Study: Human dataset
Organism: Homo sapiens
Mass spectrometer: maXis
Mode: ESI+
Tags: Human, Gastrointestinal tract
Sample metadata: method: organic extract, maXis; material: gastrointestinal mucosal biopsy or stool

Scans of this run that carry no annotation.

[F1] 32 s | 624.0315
477.987 5
540.004 12
622.028 100

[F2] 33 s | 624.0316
477.987 5
540.004 10
622.028 100

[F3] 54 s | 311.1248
111.119 12
114.089 28
140.984 12
150.053 12
152.038 38
167.083 14
170.049 48
171.050 17
178.029 13
188.057 37
198.043 100
206.001 13
206.068 18
216.053 65
217.050 25
234.064 40
242.138 12
288.109 12

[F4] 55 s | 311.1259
63.982 8
114.090 16
130.083 8
139.051 7
150.055 7
152.038 33
159.060 12
170.049 70
188.057 25
197.097 11
198.042 81
198.092 9
203.044 9
206.066 16
216.052 100
217.055 17
234.065 19
299.107 13

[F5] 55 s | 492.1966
172.044 90
188.057 14
190.054 100
208.064 49
265.121 22
266.031 33
283.130 52
284.039 61
284.134 12
285.043 13
285.126 92
301.142 25
302.052 46
303.137 71
304.138 13
379.112 49
397.120 34
398.129 12

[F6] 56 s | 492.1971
152.038 12
170.046 12
172.044 86
173.047 11
190.053 100
208.064 54
265.120 29
266.030 24
283.131 47
284.040 44
284.136 12
285.128 45
301.141 29
302.050 32
303.137 58
379.112 37
380.114 11
397.124 21

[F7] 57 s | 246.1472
114.090 29
133.064 18
136.072 100
142.069 18
151.075 67
152.038 31
160.080 21
170.048 47
171.055 6
188.057 23
189.057 5
199.113 6
201.103 4
206.066 5

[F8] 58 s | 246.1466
96.076 6
114.089 16
132.099 6
133.063 6
136.072 100
142.068 19
143.960 5
146.059 7
151.074 91
152.037 39
152.069 8
153.067 8
160.081 20
170.047 48
171.055 5
188.058 39
199.114 8
206.068 9

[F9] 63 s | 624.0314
477.987 5
540.004 13
558.014 4
622.028 100

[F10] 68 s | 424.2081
152.039 7
170.047 9
198.043 100
199.046 10
216.053 89
217.056 7
234.064 25
235.068 4
311.126 22
329.138 9

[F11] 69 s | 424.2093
152.037 9
170.048 9
188.060 7
198.042 100
199.046 8
216.053 96
217.057 10
234.063 34
311.126 26
312.131 5
329.137 9

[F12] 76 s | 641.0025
120.098 12
228.975 11
266.119 13
267.941 12
280.987 12
324.084 12
327.190 11
352.959 11
450.475 12
485.717 16
505.666 12
518.002 21
519.989 13
539.997 11
566.659 15
582.013 12
602.019 100
603.019 17

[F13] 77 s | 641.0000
129.141 11
186.965 11
212.137 12
236.935 12
254.950 12
269.107 13
296.996 13
327.928 12
327.993 12
360.007 16
425.234 11
501.999 12
517.998 41
554.208 12
602.021 100
603.016 28
617.963 18
636.013 11

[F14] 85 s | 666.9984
136.062 12
232.005 12
257.030 12
346.942 13
373.991 12
398.960 14
401.330 14
413.976 12
473.493 13
475.989 12
476.061 12
480.757 12
510.038 12
540.006 17
602.021 15
622.022 100
623.030 15
666.990 12

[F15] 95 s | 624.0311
477.987 5
540.004 13
558.014 4
622.028 100

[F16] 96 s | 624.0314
477.987 5
540.004 12
558.014 4
622.028 100

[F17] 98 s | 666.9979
79.871 11
186.122 14
222.919 13
332.940 13
352.941 12
359.103 14
393.986 14
476.007 11
477.992 18
487.168 14
540.006 14
540.102 12
558.011 18
584.259 12
622.032 100
623.029 17
624.074 12
628.984 12

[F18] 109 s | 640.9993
212.916 14
295.945 14
301.152 14
313.969 15
314.847 15
321.103 15
327.198 14
368.005 15
374.009 15
408.900 15
455.985 15
517.995 21
540.007 18
582.011 27
599.947 15
602.025 100
603.020 40
622.022 15

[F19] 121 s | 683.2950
131.077 12
166.084 13
200.072 15
204.102 18
216.095 17
228.088 13
235.106 29
397.172 15
407.169 14
496.575 12
500.205 28
518.237 14
607.363 13
622.024 100
623.021 23
635.873 12
668.485 13
683.297 23

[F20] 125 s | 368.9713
120.082 13
129.101 100
136.075 19
137.078 13
141.106 15
146.085 14
147.112 13
160.088 13
169.095 13
191.083 21
226.156 33
227.156 18
229.071 17
242.107 15
244.164 15
245.167 17
247.930 17
356.959 17

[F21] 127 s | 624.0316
477.987 4
540.004 12
622.028 100

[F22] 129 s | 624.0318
477.987 5
540.005 11
558.014 4
622.029 100

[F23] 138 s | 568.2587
119.083 12
136.076 17
141.100 11
159.074 50
173.124 17
182.080 36
183.108 17
187.071 100
201.122 33
215.136 12
226.155 12
237.122 11
241.113 11
272.154 18
283.129 49
284.129 21
286.139 50
387.193 18

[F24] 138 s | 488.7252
112.084 19
116.067 16
120.079 100
121.084 19
129.103 27
140.082 16
169.094 17
173.052 18
175.117 15
177.101 27
191.113 21
229.158 15
244.162 20
255.142 68
276.132 18
343.205 25
346.148 15
458.232 20

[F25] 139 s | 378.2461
110.070 45
129.101 100
130.084 32
136.075 73
147.113 27
159.073 19
159.111 30
169.132 20
175.118 43
185.162 35
213.085 19
223.115 28
235.145 20
241.127 40
243.084 39
258.153 28
272.171 27
280.135 18

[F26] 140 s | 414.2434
129.099 100
130.103 16
131.114 9
143.114 15
166.084 10
168.073 16
169.055 13
171.110 12
186.082 10
187.102 49
188.104 12
208.089 13
212.136 12
230.144 37
242.145 8
254.145 10
299.166 9
315.193 12

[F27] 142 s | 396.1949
101.065 16
110.066 12
115.080 14
119.043 14
120.074 13
123.076 13
127.077 11
129.093 25
136.070 13
142.115 21
143.110 16
171.106 11
183.141 10
187.135 100
201.072 11
213.075 11
215.128 13
394.193 14

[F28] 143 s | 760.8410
141.094 22
169.087 48
195.066 14
213.074 28
240.120 55
241.068 33
259.077 21
298.121 13
311.153 15
342.110 100
343.112 20
360.119 34
413.143 55
414.147 19
431.152 16
444.221 36
541.268 16
612.300 32

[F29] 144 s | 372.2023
129.094 70
141.094 33
156.103 21
158.084 26
169.086 32
175.108 100
183.101 23
185.046 20
186.113 52
214.108 24
215.127 39
216.087 20
226.069 34
244.077 43
271.160 21
280.113 22
288.186 20
306.680 29

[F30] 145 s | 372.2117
102.051 21
115.081 22
116.066 24
129.098 100
141.096 44
143.111 35
157.127 23
158.087 27
168.070 20
169.091 60
175.112 98
185.048 22
186.116 48
214.112 35
215.131 34
226.075 27
244.083 35
271.166 25

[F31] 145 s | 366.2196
101.066 28
110.067 35
129.097 81
130.095 32
136.070 38
141.098 57
147.108 32
155.077 35
157.094 26
157.129 35
158.085 52
166.077 29
169.090 100
175.114 51
186.079 31
186.122 33
271.168 29
359.227 31

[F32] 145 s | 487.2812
129.099 70
136.069 38
147.106 38
155.075 39
167.079 29
181.088 38
183.141 41
187.136 100
188.142 34
195.105 39
199.094 30
209.084 35
227.097 30
243.106 33
244.153 29
282.134 35
329.189 28
377.215 37

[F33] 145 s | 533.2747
129.098 20
145.055 40
173.122 100
187.101 33
201.116 87
203.130 23
213.116 18
216.126 18
226.111 23
244.121 72
268.119 17
290.160 19
313.141 68
314.143 15
331.150 44
398.228 16
416.235 21
426.218 19

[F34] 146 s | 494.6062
110.067 17
129.098 27
131.076 22
136.071 23
141.099 24
158.086 28
159.070 25
169.090 19
175.112 45
176.113 17
185.049 18
187.101 100
215.093 34
230.068 18
244.083 20
281.138 17
456.281 18
471.252 17

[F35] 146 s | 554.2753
115.084 12
129.099 22
136.071 42
143.077 26
147.108 17
157.129 100
185.124 91
187.102 14
193.092 20
214.113 15
221.086 14
256.159 44
258.139 17
276.147 21
279.089 23
292.123 12
336.110 30
407.147 27

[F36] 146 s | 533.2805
129.098 32
145.057 23
169.092 12
173.124 100
187.107 16
187.139 13
201.117 62
203.135 12
213.119 26
216.127 37
226.112 27
244.124 36
264.128 14
313.143 48
331.154 28
398.233 18
444.240 13
533.281 11

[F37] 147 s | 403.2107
110.072 24
120.077 100
129.099 71
130.092 28
136.073 40
155.078 30
157.093 55
158.088 83
172.069 37
175.114 57
177.098 26
186.120 26
205.092 31
215.108 39
231.145 26
232.133 38
271.134 42
274.114 26

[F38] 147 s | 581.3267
110.069 48
178.128 27
187.066 13
197.121 14
214.150 13
223.149 100
225.117 14
242.145 37
243.144 16
251.144 95
258.099 15
313.179 25
331.192 14
361.187 72
362.190 21
379.201 37
492.281 24
581.327 55

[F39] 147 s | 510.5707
110.071 30
129.062 22
129.099 26
136.072 100
175.114 27
183.104 18
185.052 19
188.069 19
201.083 16
205.092 19
213.088 19
226.075 18
243.125 19
251.096 32
258.108 16
280.128 18
296.122 16
488.270 31

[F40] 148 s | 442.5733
129.097 100
141.097 32
143.039 32
143.112 32
157.128 29
158.086 42
168.070 31
169.090 68
175.111 64
185.048 78
195.032 28
202.073 22
213.041 22
230.068 38
230.140 24
271.166 25
298.127 29
439.249 33

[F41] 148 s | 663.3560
129.097 26
169.090 15
175.111 26
185.049 16
202.073 13
212.058 15
213.042 11
230.068 100
230.141 14
231.068 10
298.128 11
315.155 13
343.148 19
360.173 10
439.246 11
456.274 33
457.278 10
663.354 32

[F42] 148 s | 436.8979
110.067 55
129.097 64
130.080 29
136.070 34
147.107 49
171.107 32
185.158 66
197.121 35
199.100 100
201.116 33
202.071 36
204.126 40
215.130 33
227.093 64
263.127 48
283.126 57
301.135 32
318.163 66

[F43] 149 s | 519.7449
101.066 31
110.067 49
120.076 47
129.097 100
141.061 43
147.106 32
159.070 27
167.108 27
170.086 27
173.120 47
175.110 37
198.077 42
201.116 51
216.087 38
226.141 37
229.108 30
240.125 38
389.158 28

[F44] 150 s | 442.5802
127.086 22
129.099 100
136.074 24
141.099 35
143.113 33
158.090 29
169.093 65
175.114 38
185.052 30
186.120 30
230.070 35
230.143 28
271.170 44
280.122 26
281.158 36
298.136 24
359.233 23
439.258 26

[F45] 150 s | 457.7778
129.099 94
130.084 87
140.068 75
143.115 55
147.109 78
157.094 36
171.108 100
173.124 51
184.103 59
185.088 39
194.088 61
212.098 56
228.130 57
260.189 65
311.162 37
327.196 52
382.204 38
416.277 56

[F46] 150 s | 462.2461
129.099 23
132.099 35
145.058 32
169.092 15
173.125 48
174.055 21
187.104 46
201.065 21
201.119 29
216.129 18
219.076 16
219.129 100
226.114 21
244.123 54
244.160 18
247.069 44
313.143 16
331.154 18

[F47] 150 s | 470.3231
115.084 28
120.077 100
129.099 65
136.073 60
155.076 28
157.128 30
166.087 30
175.115 48
187.104 35
187.142 31
199.174 50
215.134 29
226.149 28
240.126 29
248.150 28
268.155 29
289.113 29
313.150 30

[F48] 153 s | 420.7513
127.083 20
129.098 22
130.082 12
147.108 24
155.077 82
159.071 11
187.066 22
199.174 50
215.131 9
218.143 33
256.120 24
284.116 100
285.118 11
300.146 16
307.669 18
331.224 11
369.201 14
397.196 19

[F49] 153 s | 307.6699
103.050 27
104.053 13
110.066 25
116.066 12
120.077 100
121.080 35
123.074 16
129.098 16
130.081 19
135.999 12
147.111 51
155.113 15
156.072 13
175.112 23
183.141 47
231.095 13
239.142 13
255.140 12

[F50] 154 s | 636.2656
104.049 14
127.083 16
133.057 30
143.113 36
155.077 8
171.108 9
175.085 43
203.078 68
204.081 8
260.099 100
261.100 13
264.093 59
265.096 10
302.144 12
345.185 48
346.188 10
373.179 32
636.262 9

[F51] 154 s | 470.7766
129.097 100
131.112 19
141.096 25
143.110 27
168.068 18
169.089 44
171.105 13
186.079 15
208.088 12
212.129 12
225.114 13
230.141 46
231.140 12
242.141 10
299.157 15
300.179 53
405.232 12
428.270 11

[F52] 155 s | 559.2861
101.067 15
156.095 5
183.106 5
196.135 9
197.120 14
201.115 100
202.117 10
203.129 4
214.146 16
224.131 6
225.113 8
229.108 37
242.139 10
246.135 13
313.175 15
331.181 5
357.162 33
358.165 5

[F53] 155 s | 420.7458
110.066 34
120.076 22
129.096 56
130.079 39
147.107 37
155.075 98
178.125 25
187.063 31
197.120 20
199.172 52
201.118 24
215.129 20
218.140 29
223.144 30
256.119 20
284.111 100
285.113 22
361.184 23

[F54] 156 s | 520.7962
127.085 100
129.100 14
147.110 22
155.079 71
169.130 59
197.125 38
215.135 13
217.078 34
248.156 28
252.129 12
284.156 30
298.135 16
316.145 16
330.159 26
361.239 13
395.187 18
413.196 44
498.282 15

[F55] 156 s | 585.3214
129.100 48
141.099 10
169.094 20
185.052 25
186.084 11
195.036 13
202.079 23
212.062 13
212.135 9
213.047 16
230.073 100
230.146 37
231.076 11
298.133 16
299.167 12
300.187 36
343.155 11
428.279 12

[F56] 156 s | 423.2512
110.069 35
117.064 20
129.100 54
130.084 40
145.058 26
147.110 67
157.131 31
173.125 89
185.125 35
201.120 100
223.151 19
244.125 25
251.146 25
260.193 41
272.156 74
331.227 24
343.191 20
402.263 23

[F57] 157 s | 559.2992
120.078 100
129.063 34
129.099 59
141.098 42
157.127 34
159.089 38
161.089 30
173.124 38
181.077 32
201.120 68
203.062 32
203.095 37
215.093 30
226.152 35
242.145 30
298.132 30
313.157 44
369.176 32

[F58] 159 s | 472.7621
101.069 12
120.079 16
143.115 23
158.090 12
169.130 53
171.109 10
175.115 31
197.124 22
215.110 16
231.108 27
232.135 22
242.145 30
248.134 14
314.175 11
331.203 16
411.228 21
428.254 100
429.256 22

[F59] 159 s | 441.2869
129.100 16
131.114 28
143.115 21
147.110 45
155.079 18
171.109 55
172.106 23
182.089 12
200.099 32
208.092 12
226.150 16
242.145 17
244.161 100
281.155 15
284.190 22
299.165 46
313.181 14
357.243 13

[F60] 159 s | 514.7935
136.072 33
143.114 100
157.102 24
158.088 27
159.089 25
171.110 71
172.110 24
173.125 38
175.068 33
175.115 50
183.145 48
197.125 25
215.133 22
217.131 28
285.186 31
316.146 25
425.248 25
442.269 71

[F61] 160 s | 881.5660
147.114 16
171.106 18
242.144 29
244.164 51
284.192 29
299.165 15
313.180 37
357.243 17
384.246 17
397.269 17
412.247 27
426.263 16
480.310 23
525.327 30
526.332 24
610.417 16
638.413 34
881.565 100

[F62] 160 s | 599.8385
120.079 83
129.099 82
136.074 44
143.115 67
147.107 46
155.077 59
157.093 75
171.108 62
200.136 43
215.132 54
228.127 57
233.147 58
244.159 56
272.162 40
311.138 42
441.263 100
441.761 75
575.323 58

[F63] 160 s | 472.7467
101.066 16
120.074 26
143.110 31
158.085 22
169.124 58
175.110 35
197.117 23
215.102 21
230.117 16
231.100 36
232.128 22
242.137 30
245.116 15
248.125 22
331.191 16
411.213 24
428.239 100
429.241 18

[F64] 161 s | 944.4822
157.039 3
169.084 4
197.114 3
215.132 3
242.138 5
259.174 4
369.205 4
370.189 4
371.186 4
411.213 5
412.221 3
428.244 6
489.255 3
510.238 3
558.274 5
569.314 3
845.919 3
944.482 100

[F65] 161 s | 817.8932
169.087 16
183.140 16
211.132 19
213.074 16
241.068 20
282.167 42
298.123 12
316.098 12
342.112 100
343.113 17
360.120 23
413.145 71
414.146 16
431.152 28
444.223 30
602.818 13
603.317 13
612.304 37

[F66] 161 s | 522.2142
104.049 23
110.068 35
120.073 19
127.078 46
129.096 37
136.069 31
143.110 75
150.051 28
159.083 34
169.126 25
171.102 42
175.081 77
189.055 25
203.074 72
260.094 100
261.095 22
263.127 25
345.177 37

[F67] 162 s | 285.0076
92.045 17
108.039 100
109.042 7
130.010 12
156.004 73
157.006 6

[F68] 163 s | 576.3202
110.065 11
129.097 32
136.068 12
155.072 13
156.003 100
157.005 17
157.086 17
158.001 22
200.095 10
201.077 12
215.128 14
217.071 11
228.122 11
229.105 10
285.006 37
287.003 73
288.006 26
289.000 27

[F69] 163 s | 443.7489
102.048 43
110.065 31
120.074 29
129.096 100
147.103 44
172.061 30
173.118 50
175.109 37
183.140 31
185.118 34
187.136 56
197.117 27
201.115 38
229.141 54
266.099 28
272.148 28
322.954 31
329.139 28

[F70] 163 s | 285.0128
92.047 12
108.041 100
109.044 5
130.012 13
156.006 69
157.009 4

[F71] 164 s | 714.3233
120.077 58
136.071 72
155.076 22
177.096 30
187.138 96
205.089 44
215.131 68
221.084 21
280.121 25
284.115 77
285.118 16
337.140 18
368.146 17
378.193 17
397.195 37
486.240 100
487.241 21
500.198 18

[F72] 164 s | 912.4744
140.009 31
155.076 25
156.005 21
184.069 34
285.012 23
294.173 22
301.142 35
351.192 30
487.946 21
622.932 32
624.932 100
625.936 42
626.927 43
628.929 27
680.339 52
793.414 67
794.420 28
912.470 62

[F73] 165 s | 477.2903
127.082 8
129.097 9
147.107 14
155.076 53
187.063 8
199.173 100
200.176 8
218.142 15
227.167 40
256.120 18
284.114 82
285.116 10
300.145 12
307.669 8
331.222 12
369.201 15
397.193 27
468.228 9

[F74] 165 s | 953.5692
186.071 8
199.169 6
204.082 6
227.166 11
284.113 15
331.222 6
397.194 14
398.199 6
468.226 11
486.237 5
510.272 7
596.316 5
614.329 33
615.331 14
623.354 6
624.368 5
727.410 5
953.570 100
